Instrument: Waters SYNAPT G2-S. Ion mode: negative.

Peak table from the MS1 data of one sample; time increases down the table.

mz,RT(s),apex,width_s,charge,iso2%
549.191,529,1.9e4,9,1,40
227.129,529,1.8e4,6,-,-
529.210,529,1.2e4,6,-,-
279.198,529,1.2e4,4,-,-
1021.444,529,9.2e3,9,-,-
633.164,529,7.8e3,6,-,-
483.261,529,7.0e3,6,-,-
813.231,529,3.4e3,8,-,-
411.204,530,3.0e4,7,1,-
497.199,530,1.3e4,6,1,-
273.081,530,1.3e4,16,-,-
363.219,530,9.4e3,4,-,-
511.167,530,9.0e3,5,-,-
1023.465,530,8.4e3,10,1,-
317.141,530,6.9e3,5,-,-
371.186,530,5.9e3,12,-,-
204.025,530,4.2e3,14,-,-
243.103,530,3.9e3,4,-,-
183.139,530,3.9e3,10,-,-
765.224,530,3.4e3,5,-,-
203.074,530,3.1e3,16,-,-
481.247,531,1.9e4,5,1,-
399.054,531,1.4e4,14,1,-
311.145,531,8.1e3,4,-,-
591.157,531,7.3e3,8,1,-
377.097,531,6.6e3,14,-,-
547.262,531,5.6e3,5,-,-
219.049,531,5.2e3,15,-,-
545.242,531,5.1e3,8,-,-
745.292,531,3.8e3,5,-,-
317.162,532,2.5e4,4,-,-
743.242,532,1.8e4,10,1,20
351.056,532,1.4e4,11,1,-
629.081,532,1.3e4,12,1,-
245.013,532,8.4e3,8,-,-
727.283,532,7.2e3,9,1,-
761.252,532,7.0e3,6,1,-
991.476,532,6.5e3,4,-,-
253.124,532,6.1e3,14,-,-
1045.450,532,5.3e3,5,-,-
